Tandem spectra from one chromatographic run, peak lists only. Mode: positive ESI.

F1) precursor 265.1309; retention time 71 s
peaks <- data.frame(x = c(265.1272, 247.1319, 135.0802, 175.0752, 187.1123, 218.0651, 175.1115, 93.0698, 159.1167, 203.1063, 159.0809, 95.0492, 165.0913, 161.0956, 201.1275, 109.0646, 99.0440, 229.1221),
  rel_int = c(100.0, 12.7, 12.2, 12.2, 11.8, 9.4, 9.3, 9.1, 8.9, 8.9, 8.5, 8.5, 8.0, 7.8, 7.7, 7.5, 7.5, 7.1))

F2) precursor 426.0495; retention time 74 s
peaks <- data.frame(x = c(343.9969, 246.9924, 237.9553, 265.0037, 314.9953, 241.9866, 345.0021, 139.0391, 223.9762, 403.0332, 385.0223, 334.0130, 184.0737, 123.0441, 316.0016, 301.9915, 164.8590, 247.9933),
  rel_int = c(100.0, 78.0, 37.5, 19.9, 15.1, 14.1, 11.4, 11.1, 10.3, 9.4, 5.4, 4.9, 4.6, 4.4, 3.8, 3.3, 2.9, 2.7))

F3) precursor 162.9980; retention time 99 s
peaks <- data.frame(x = c(139.9820, 105.0334, 116.9660, 140.0296, 131.0491, 80.9450, 140.9818, 138.9860, 117.0545, 135.0801, 98.9553, 84.9597, 107.0854, 106.0368, 141.0247, 103.0541, 69.0335, 123.0441),
  rel_int = c(100.0, 63.7, 28.5, 19.3, 14.5, 8.4, 6.2, 4.2, 4.1, 3.8, 3.8, 3.5, 3.0, 2.9, 2.8, 2.6, 2.3, 2.2))

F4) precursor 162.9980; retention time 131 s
peaks <- data.frame(x = c(139.9820, 105.0334, 116.9660, 140.0297, 131.0489, 80.9450, 140.9818, 135.0803, 98.9554, 138.9858, 107.0491, 117.0546, 107.0853, 103.0542, 84.9596, 139.0291, 117.0695, 106.0370),
  rel_int = c(100.0, 53.6, 26.3, 17.2, 10.5, 9.2, 5.9, 4.1, 3.8, 3.8, 3.2, 3.1, 2.9, 2.6, 2.6, 2.2, 2.1, 2.1))

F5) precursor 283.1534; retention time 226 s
peaks <- data.frame(x = c(265.1430, 283.1514, 223.1325, 121.0282, 99.0439, 247.1326, 205.1221, 101.0596, 95.0490, 227.1275, 163.1115, 183.1016, 137.0959, 135.1166, 71.0491, 155.1065, 95.0854, 229.1217),
  rel_int = c(100.0, 76.5, 72.2, 60.3, 58.9, 53.2, 37.3, 32.7, 26.7, 26.0, 25.5, 21.9, 21.3, 16.6, 16.6, 16.3, 16.1, 15.1))

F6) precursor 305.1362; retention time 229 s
peaks <- data.frame(x = c(305.1330, 113.0596, 114.0630, 69.0334, 287.1613, 135.0802, 107.0856, 109.0647, 81.0698, 95.0855, 111.0803, 99.0441, 123.0805, 121.1012, 95.0489, 83.0491, 93.0698, 133.1015),
  rel_int = c(100.0, 98.3, 9.5, 4.8, 4.5, 3.7, 3.4, 3.2, 3.2, 2.9, 2.9, 2.7, 2.7, 2.4, 2.3, 2.3, 2.2, 2.2))

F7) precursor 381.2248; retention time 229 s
peaks <- data.frame(x = c(381.2242, 363.1768, 99.0440, 363.2147, 123.0417, 125.0960, 187.1325, 323.1831, 95.0855, 307.1522, 236.1390, 109.0647, 87.0439, 149.0956, 218.1283, 95.0489, 123.0802, 223.0934),
  rel_int = c(100.0, 3.5, 3.3, 2.9, 2.3, 2.1, 2.0, 2.0, 2.0, 1.9, 1.9, 1.8, 1.8, 1.7, 1.7, 1.7, 1.5, 1.5))

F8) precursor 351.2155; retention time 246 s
peaks <- data.frame(x = c(351.2137, 153.0908, 99.0440, 211.1325, 333.2042, 193.1222, 125.0960, 109.0647, 135.0804, 93.0698, 123.0803, 133.1012, 315.1945, 149.0961, 183.1016, 127.0753, 167.1068, 107.0855),
  rel_int = c(100.0, 11.3, 10.0, 9.8, 6.2, 5.2, 4.1, 3.9, 3.4, 2.9, 2.8, 2.8, 2.7, 2.6, 2.6, 2.4, 2.3, 2.3))

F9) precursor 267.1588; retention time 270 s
peaks <- data.frame(x = c(267.1571, 209.1170, 249.1478, 127.1118, 155.1063, 99.0440, 231.1378, 107.0855, 163.1114, 121.1011, 139.1117, 123.0804, 111.0804, 109.0646, 95.0855, 207.1374, 71.0491, 191.1066),
  rel_int = c(100.0, 66.6, 65.0, 36.1, 34.8, 33.6, 32.5, 25.5, 25.3, 24.0, 23.6, 23.4, 22.5, 22.4, 21.9, 21.5, 20.7, 20.6))

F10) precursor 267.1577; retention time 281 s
peaks <- data.frame(x = c(267.1564, 209.1171, 249.1481, 99.0439, 231.1378, 121.1011, 207.1369, 191.1067, 95.0854, 107.0855, 249.1844, 109.0648, 167.1067, 123.0802, 81.0698, 189.1273, 111.0804, 93.0697),
  rel_int = c(100.0, 15.9, 12.0, 7.2, 6.6, 4.9, 4.7, 4.6, 4.5, 4.5, 4.4, 4.4, 4.2, 4.1, 3.9, 3.9, 3.8, 3.6))

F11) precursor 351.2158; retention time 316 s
peaks <- data.frame(x = c(351.2139, 333.2050, 95.0854, 99.0440, 125.0961, 123.0803, 93.0699, 107.0855, 81.0698, 99.0803, 121.1011, 133.1014, 315.1953, 163.1116, 167.1067, 109.0646, 109.1010, 149.0961),
  rel_int = c(100.0, 13.4, 12.8, 11.4, 10.9, 9.8, 9.8, 9.7, 9.2, 8.9, 8.2, 8.1, 7.7, 7.2, 7.0, 7.0, 7.0, 7.0))

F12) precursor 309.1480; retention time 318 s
peaks <- data.frame(x = c(309.1509, 162.0673, 137.0596, 133.0647, 107.0490, 235.0751, 161.0595, 185.0959, 267.1013, 277.1219, 147.0802, 229.0856, 255.1012, 147.0439, 163.0751, 249.1273, 131.0491, 105.0698),
  rel_int = c(100.0, 54.4, 54.1, 44.2, 41.2, 40.9, 35.8, 19.9, 19.6, 19.0, 16.9, 16.9, 16.2, 15.8, 14.5, 12.9, 11.4, 10.9))

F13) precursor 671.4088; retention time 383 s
peaks <- data.frame(x = c(107.0855, 59.0494, 125.0960, 95.0854, 109.1012, 89.0596, 71.0855, 509.3246, 81.0699, 465.2996, 163.1118, 121.1011, 189.1119, 483.3130, 57.0702, 83.0856, 227.1260, 447.2864),
  rel_int = c(100.0, 99.6, 95.0, 80.2, 79.8, 74.6, 69.6, 68.0, 66.3, 65.0, 61.8, 56.9, 55.1, 54.6, 51.0, 50.5, 49.3, 47.7))

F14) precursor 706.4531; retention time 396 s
peaks <- data.frame(x = c(107.0855, 483.3099, 465.2999, 89.0596, 125.0960, 109.1012, 95.0854, 81.0699, 149.0959, 257.1537, 447.2888, 189.1121, 121.1010, 139.0753, 59.0494, 155.1429, 83.0855, 97.1012),
  rel_int = c(100.0, 94.2, 92.9, 81.2, 75.0, 73.8, 59.8, 56.9, 55.2, 51.6, 50.2, 48.0, 47.2, 46.4, 45.0, 43.2, 43.0, 43.0))

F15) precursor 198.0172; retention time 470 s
peaks <- data.frame(x = c(115.9640, 133.9746, 156.9905, 91.0542, 74.9375, 158.1536, 95.0854, 151.0388, 92.9478, 81.0699, 69.0699, 95.0490, 97.0649, 179.1070, 179.0701, 125.0024, 125.0595, 74.0963),
  rel_int = c(100.0, 60.2, 49.2, 22.9, 6.8, 4.1, 4.1, 3.6, 3.5, 3.0, 2.8, 2.7, 2.5, 2.2, 2.1, 2.1, 2.0, 2.0))

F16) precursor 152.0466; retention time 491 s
peaks <- data.frame(x = c(111.0200, 88.0041, 112.0176, 89.0017, 115.9638, 100.0139, 97.0095, 78.9986, 133.9743, 138.9798, 117.9592, 69.9933),
  rel_int = c(100.0, 43.2, 29.2, 12.5, 8.5, 7.5, 7.2, 5.3, 4.6, 4.5, 2.3, 2.1))

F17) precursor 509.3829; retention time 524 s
peaks <- data.frame(x = c(509.3873, 97.1012, 125.0961, 189.1121, 83.0854, 95.0855, 67.0544, 69.0700, 81.0698, 107.0853, 109.1011, 227.1271, 57.0702, 55.0545, 71.0855, 93.0699, 135.1169, 89.0597),
  rel_int = c(100.0, 62.8, 61.1, 51.9, 38.6, 36.2, 27.7, 27.4, 25.3, 25.1, 23.3, 22.5, 22.3, 21.2, 19.3, 14.2, 13.5, 13.4))

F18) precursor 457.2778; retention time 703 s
peaks <- data.frame(x = c(457.2766, 59.0606, 184.8882, 60.0810, 89.0598, 150.9388, 232.0583, 150.8981),
  rel_int = c(100.0, 3.1, 2.5, 2.0, 1.6, 1.5, 1.4, 1.3))

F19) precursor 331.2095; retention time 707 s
peaks <- data.frame(x = c(331.2085, 149.0592, 91.0543, 240.2686, 291.2054, 113.0593, 110.0713, 291.1215, 152.8634, 267.8888, 75.9005, 148.9949),
  rel_int = c(100.0, 1.4, 1.3, 1.3, 0.9, 0.9, 0.8, 0.7, 0.7, 0.6, 0.6, 0.6))

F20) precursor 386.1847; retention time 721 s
peaks <- data.frame(x = c(358.1908, 359.1940, 386.1835, 87.0440),
  rel_int = c(100.0, 18.6, 9.2, 2.8))

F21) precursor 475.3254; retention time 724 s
peaks <- data.frame(x = c(475.3245, 135.0027, 270.9775, 90.9766, 184.8888, 202.9896, 89.0595, 158.9638, 64.9776, 133.0859),
  rel_int = c(100.0, 43.6, 9.7, 4.4, 2.3, 2.2, 1.6, 1.6, 1.5, 0.9))

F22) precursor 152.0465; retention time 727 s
peaks <- data.frame(x = c(69.9936, 115.9639, 91.0086, 78.9990, 70.9914, 117.9593, 98.9612, 79.9967, 138.9800, 74.9375, 100.9567, 97.9534, 57.9350, 139.9884),
  rel_int = c(100.0, 98.8, 50.9, 43.2, 26.1, 25.5, 21.7, 11.0, 7.4, 7.1, 5.5, 5.4, 3.3, 2.0))

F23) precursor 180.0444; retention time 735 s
peaks <- data.frame(x = c(56.9651, 116.9718, 139.9878, 97.9913, 116.0019, 113.9636, 111.9683, 131.9742, 129.9789, 157.9737, 139.0179, 139.9640, 154.9901, 72.9371, 98.9611, 148.9618, 152.9947, 70.9417),
  rel_int = c(100.0, 86.0, 62.8, 51.1, 32.5, 31.1, 29.3, 15.7, 13.1, 10.8, 9.6, 6.6, 6.5, 6.3, 5.8, 5.6, 4.5, 4.1))

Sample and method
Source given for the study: built environment
Mass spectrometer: Q Exactive
Study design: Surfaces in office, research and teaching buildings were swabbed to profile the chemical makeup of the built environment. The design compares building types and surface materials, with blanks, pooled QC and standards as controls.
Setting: office building
Surface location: floor_addIfOfficeOrLab
Extract: 50% ethanol
Method: C18 positive ESI Q Exactive Plus
Material: cloth surface swab
Data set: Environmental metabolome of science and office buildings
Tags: built environment
